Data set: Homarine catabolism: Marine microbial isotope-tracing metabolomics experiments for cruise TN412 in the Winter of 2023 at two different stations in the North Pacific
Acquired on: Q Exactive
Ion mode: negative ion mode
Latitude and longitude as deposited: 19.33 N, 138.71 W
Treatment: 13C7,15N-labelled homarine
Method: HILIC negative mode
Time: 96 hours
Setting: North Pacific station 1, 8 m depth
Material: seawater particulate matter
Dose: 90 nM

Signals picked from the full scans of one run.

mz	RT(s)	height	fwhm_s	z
76.987	652	9.0e4	10	-
97.003	652	4.4e4	5	-
93.008	653	3.0e5	13	-
66.009	653	3.0e5	8	-
69.008	653	2.1e5	6	-
108.019	653	1.7e5	11	-
121.040	653	1.6e5	12	-
172.028	653	1.4e5	13	-
183.067	653	1.1e5	6	-
152.046	653	1.1e5	10	-
84.019	653	1.0e5	7	-
80.024	653	9.0e4	6	-
213.089	653	6.7e4	13	-
137.046	653	6.1e4	7	-
174.025	653	5.3e4	15	-
119.035	653	4.9e4	8	-
94.040	653	4.9e4	12	-
167.057	653	4.7e4	15	-
162.030	653	4.7e4	12	-
230.105	653	4.6e4	14	-
158.035	653	4.6e4	17	-
126.030	653	4.4e4	18	-
191.093	654	5.1e4	13	-
92.927	655	4.3e5	6	-
217.048	655	6.9e4	13	-
154.017	658	1.5e5	13	-
107.037	661	4.9e4	11	-
214.081	661	4.6e4	7	-
92.927	662	4.2e5	7	-
87.008	662	1.5e5	32	-
167.020	662	1.3e5	8	-
96.921	663	6.5e4	44	-
197.808	664	1.9e5	11	-
135.029	664	1.4e5	8	-
338.966	665	5.0e4	10	-
245.043	666	2.9e5	9	-
248.053	666	1.1e5	49	-
112.985	666	8.0e4	32	-
94.924	667	2.7e5	6	-
122.085	668	5.5e4	8	-
112.998	668	5.4e4	38	-
166.075	669	1.4e5	9	-
838.006	669	5.2e4	9	-
92.927	670	4.0e5	6	-
114.919	670	2.5e5	47	1
149.067	670	1.2e5	9	-
203.056	670	7.7e4	8	-
303.980	670	4.7e4	9	-
160.841	671	3.6e5	4	-
162.838	671	3.1e5	4	-
184.007	671	2.2e5	25	-
195.976	671	2.0e5	13	-
89.023	671	6.0e4	82	-
301.983	671	6.0e4	7	-
166.081	671	5.1e4	11	-
140.975	672	2.6e5	11	-
142.972	672	2.3e5	12	-
87.971	672	2.1e5	11	-
74.939	672	1.9e5	19	-
193.979	672	1.5e5	11	-
113.923	672	1.5e5	29	-
89.969	672	1.2e5	14	-
197.973	672	1.0e5	12	-
144.969	672	8.8e4	9	-
123.948	672	7.4e4	10	-
125.945	672	5.4e4	16	-
106.922	672	5.2e4	9	-
356.984	672	4.7e4	11	-
329.483	672	4.6e4	9	-
94.924	673	2.5e5	9	-
97.972	674	5.6e4	12	-
126.903	675	7.2e4	22	-
92.927	676	3.9e5	7	-
148.863	676	7.0e4	38	-
286.107	676	6.7e4	8	-
144.869	677	2.2e5	40	-
146.866	677	2.2e5	41	-
159.905	677	1.3e5	7	-
117.018	677	9.3e4	21	-
136.880	677	8.0e4	22	-
236.114	677	6.5e4	7	-
206.846	678	2.8e5	4	-
188.879	678	2.8e5	4	-
186.882	678	2.1e5	4	-
208.843	678	2.1e5	4	-
168.916	678	1.9e5	6	-
204.848	678	1.5e5	4	-
214.859	678	1.4e5	4	-
190.877	678	1.4e5	4	-
212.862	678	1.1e5	5	-
172.910	678	5.8e4	5	-
61.001	679	2.4e5	8	-
170.913	679	1.4e5	6	-
162.842	679	6.4e4	5	-
88.003	679	5.5e4	23	-
164.839	679	4.9e4	6	-
134.894	680	1.9e5	8	-
98.024	680	1.4e5	19	-
125.035	680	9.0e4	24	-
176.826	680	7.0e4	9	-
174.828	680	2.1e5	6	-
150.950	680	1.7e5	6	-
152.947	680	1.0e5	4	-
208.941	680	8.9e4	3	-
120.056	682	2.9e5	13	1
71.013	682	1.9e5	10	-
76.987	682	6.3e4	8	-
174.078	682	5.3e4	6	-
61.027	682	5.0e4	6	-
82.040	683	3.4e5	21	-
110.035	683	2.6e5	11	-
150.067	683	2.3e5	8	-
122.035	683	2.2e5	16	-
95.024	683	2.0e5	8	-
134.071	683	1.0e5	18	-
135.055	683	9.2e4	15	-
104.024	683	8.6e4	24	-
84.019	683	8.3e4	22	-
111.019	683	8.1e4	23	-
99.019	683	7.7e4	21	-
110.043	683	6.5e4	24	-
94.040	683	4.5e4	16	-
171.067	684	3.5e5	8	-
133.051	684	3.2e5	8	-
166.054	684	2.8e5	91	-
159.067	684	2.6e5	8	-
175.062	684	2.0e5	19	-
116.024	684	1.5e5	15	-
189.078	684	1.5e5	15	-
198.078	684	1.2e5	17	-
173.083	684	1.1e5	6	-
96.056	684	1.1e5	17	-
160.051	684	1.0e5	19	-
119.060	684	8.8e4	6	-
190.073	684	8.1e4	20	-
200.094	684	7.2e4	15	-
135.067	684	7.1e4	20	-
183.067	684	6.9e4	14	-
156.056	684	6.8e4	4	-
166.062	684	6.7e4	19	-
203.094	684	5.3e4	20	-
228.089	684	5.1e4	42	-
169.051	684	4.7e4	26	-
112.039	684	4.7e4	16	-
158.963	684	4.7e4	8	-
255.923	685	5.6e4	16	-
225.089	685	5.2e4	14	-
129.018	686	3.9e5	7	1
85.028	686	1.8e5	10	-
139.050	687	5.5e4	26	-
256.424	687	4.9e4	16	-
311.897	689	6.1e4	17	-
243.100	689	4.5e4	16	-
300.924	690	4.9e4	15	-
120.056	691	4.7e5	11	-
121.051	691	4.5e5	11	-
131.035	691	4.4e5	10	-
136.051	691	4.3e5	11	1
130.040	691	4.0e5	11	-
82.029	691	3.7e5	8	-
148.051	691	3.6e5	11	-
90.009	691	3.6e5	10	-
163.062	691	3.6e5	11	1
118.040	691	3.4e5	11	-
66.009	691	3.3e5	8	-
157.051	691	3.2e5	11	-
134.035	691	2.9e5	11	-
122.035	691	2.7e5	9	-
147.067	691	2.5e5	11	-
162.067	691	2.2e5	10	-
93.008	691	2.0e5	25	-
108.019	691	1.9e5	8	-
121.040	691	1.6e5	17	-
172.062	691	1.4e5	17	-
177.078	691	1.3e5	21	-
89.013	691	1.2e5	14	-
119.024	691	1.1e5	16	-
202.073	691	1.1e5	8	-
133.040	691	1.0e5	16	-
67.029	691	9.6e4	21	-
108.056	691	9.5e4	20	-
173.046	691	9.1e4	15	-
137.035	691	8.9e4	19	-
210.078	691	7.9e4	16	-
98.035	691	7.8e4	9	-
216.089	691	7.6e4	28	-
191.093	691	7.4e4	9	-
151.062	691	6.3e4	20	-
79.029	691	6.2e4	19	-
204.089	691	6.1e4	23	-
100.039	691	6.0e4	13	-
164.082	691	5.7e4	18	-
147.030	691	5.7e4	6	-
76.003	691	5.5e4	8	-
199.074	691	5.1e4	12	-
117.045	691	5.1e4	13	-
84.027	691	4.8e4	7	-
110.024	691	4.7e4	21	-
148.062	691	4.7e4	18	-
176.082	691	4.6e4	13	-
178.062	691	4.6e4	20	-
158.072	691	4.4e4	26	-
68.013	692	3.9e5	8	-
115.039	692	7.4e4	28	-
312.897	692	5.0e4	13	-
174.067	693	5.2e4	15	-
256.923	693	4.6e4	20	-
150.030	694	5.5e4	20	-
140.046	694	4.9e4	11	-
111.055	695	1.9e5	8	-
86.024	695	1.6e5	13	-
146.072	695	1.5e5	11	-
114.019	695	9.7e4	7	-
201.078	695	5.7e4	21	-
61.004	695	4.8e4	58	-
220.945	697	5.4e4	18	-
61.027	697	5.3e4	15	-
318.096	697	5.2e4	11	-
88.039	698	1.6e5	9	-
214.080	698	9.2e4	37	-
171.006	698	7.4e4	11	-
154.061	698	5.4e4	13	-
61.001	699	3.4e5	46	-
90.970	699	3.2e5	23	-
95.975	701	1.7e5	15	-
174.954	701	5.8e4	8	-
152.970	701	4.8e4	11	-
170.996	701	4.6e4	38	-
71.013	702	3.7e5	10	-
77.968	702	7.2e4	14	-
116.949	702	4.8e4	11	-
95.979	703	4.1e5	15	-
154.947	703	3.2e5	10	-
134.960	703	2.7e5	15	1
96.976	703	2.6e5	17	-
208.934	703	9.0e4	7	-
173.957	703	8.1e4	9	-
78.966	703	8.1e4	8	-
79.956	703	6.6e4	12	-
96.984	703	6.2e4	13	-
87.044	704	2.4e5	38	-
194.906	704	6.8e4	12	-
61.001	705	2.6e5	10	-
174.940	706	5.8e4	18	-
198.956	706	5.3e4	79	-
137.035	707	7.0e4	11	-
61.027	707	5.9e4	10	-
113.035	707	5.8e4	35	-
196.063	707	4.5e4	29	-
68.013	709	3.5e5	21	-
82.029	709	3.3e5	19	-
134.035	709	2.2e5	22	-
65.997	709	1.5e5	19	-
149.046	709	1.5e5	11	-
138.066	709	1.2e5	11	-
97.040	709	1.0e5	29	-
119.024	709	9.0e4	6	-
127.050	709	5.6e4	12	-
164.046	709	5.0e4	8	-
148.062	709	4.7e4	9	-
225.089	709	4.7e4	19	-
115.029	709	4.5e4	17	-
164.082	709	4.5e4	25	-
105.045	710	4.0e5	18	-
121.051	710	3.5e5	9	-
148.051	710	3.5e5	11	-
136.051	710	3.1e5	19	-
163.062	710	2.7e5	18	-
118.040	710	2.7e5	16	-
81.045	710	2.6e5	29	-
133.051	710	2.5e5	15	-
123.055	710	2.4e5	19	-
122.035	710	2.3e5	15	-
157.051	710	2.0e5	15	-
95.024	710	1.9e5	20	-
107.024	710	1.8e5	16	-
147.067	710	1.8e5	16	-
189.078	710	1.4e5	10	-
173.083	710	1.0e5	12	-
161.046	710	9.0e4	15	-
198.078	710	8.8e4	16	-
108.056	710	8.4e4	21	-
94.029	710	7.4e4	37	-
146.035	710	6.9e4	19	-
165.078	710	6.1e4	10	-
174.078	710	5.2e4	12	-
174.067	710	4.8e4	36	-
188.057	710	4.5e4	55	-
135.970	711	4.5e4	32	-
310.898	712	6.9e4	42	-
211.038	713	6.2e4	9	-
148.961	714	9.5e4	60	-
178.062	714	4.5e4	12	-
61.027	717	6.6e4	10	-
312.398	718	5.3e4	24	-
214.081	719	1.0e5	31	-
140.965	719	9.6e4	75	-
230.955	719	4.7e4	25	-
156.000	720	9.6e4	218	-
172.976	721	8.4e4	82	-
267.073	724	8.2e4	10	-
120.019	724	4.8e4	7	-
200.094	726	5.9e4	12	-
256.923	726	5.0e4	46	-
90.970	728	3.5e5	29	-
121.028	728	2.5e5	6	-
96.969	728	1.4e5	31	-
61.005	729	4.8e4	4	-
61.018	730	1.3e5	16	-
117.091	730	5.0e4	57	-
61.027	731	5.1e4	17	-
253.925	731	4.9e4	31	-
107.037	733	4.6e4	26	-
214.081	734	1.1e5	25	-
131.045	734	7.4e4	8	-
312.897	734	4.6e4	15	-
194.970	735	5.3e4	17	-
220.938	735	4.4e4	32	-
121.029	736	4.1e5	12	-
61.027	736	5.5e4	21	-
158.963	740	5.4e4	38	-
61.001	741	2.2e5	10	-
220.945	741	4.5e4	31	-
256.424	742	5.8e4	23	-
255.923	743	5.6e4	53	-
115.075	744	1.7e5	169	-
68.013	745	4.1e5	7	-
136.051	745	3.8e5	7	-
131.035	745	3.1e5	13	-
130.040	745	3.1e5	7	-
122.035	745	2.7e5	6	-
118.040	745	2.7e5	7	-
134.035	745	2.6e5	13	-
150.067	745	2.6e5	7	-
171.067	745	2.5e5	4	-
95.024	745	2.1e5	7	-
124.051	745	2.0e5	12	-
162.067	745	1.7e5	7	-
121.040	745	1.7e5	6	-
147.067	745	1.7e5	13	-
175.062	745	1.7e5	7	-
108.019	745	1.5e5	13	-
186.078	745	1.4e5	8	-
97.040	745	1.3e5	20	-
160.051	745	1.1e5	16	-
125.035	745	9.6e4	13	-
144.056	745	9.3e4	21	-
137.035	745	8.8e4	10	-
135.055	745	8.6e4	4	-
173.046	745	7.9e4	16	-
119.060	745	7.6e4	22	-
185.083	745	6.9e4	10	-
108.039	745	6.8e4	8	-
98.035	745	6.8e4	9	-
135.067	745	6.5e4	12	-
84.019	745	6.4e4	14	-
135.030	745	6.2e4	16	-
196.063	745	5.6e4	16	-
169.051	745	5.2e4	7	-
228.089	745	5.0e4	23	-
117.019	745	4.9e4	8	-
148.062	745	4.8e4	10	-
178.062	745	4.6e4	26	-
95.060	745	4.5e4	27	-
162.078	745	4.5e4	14	-
134.071	746	1.1e5	6	-
172.062	746	1.0e5	11	-
311.897	746	6.7e4	39	-
69.008	748	1.0e5	14	-
66.009	749	2.9e5	13	-
110.035	749	2.2e5	6	-
111.055	749	1.9e5	7	-
65.997	749	1.8e5	15	-
76.987	749	1.7e5	10	-
177.078	749	1.3e5	12	-
187.062	749	1.0e5	10	-
161.046	749	8.7e4	13	-
202.073	749	7.8e4	14	-
152.046	749	7.5e4	13	-
140.046	749	7.3e4	16	-
160.062	749	7.0e4	15	-
166.062	749	6.3e4	12	-
104.024	749	6.3e4	15	-
164.082	749	5.7e4	18	-
138.030	749	4.9e4	18	-
311.399	750	8.1e4	9	-
61.017	751	1.2e5	14	-
89.013	751	1.0e5	17	-
116.024	751	9.9e4	7	-
198.078	751	7.5e4	13	-
210.078	751	5.6e4	13	-
201.078	751	5.5e4	19	-
203.093	751	4.6e4	17	-
91.021	752	1.5e5	144	-
61.002	753	1.6e5	4	-
74.024	753	1.4e5	25	-
61.036	753	6.5e4	61	-
104.034	754	4.6e4	11	-
214.048	755	2.9e5	12	-
61.027	755	5.4e4	14	-
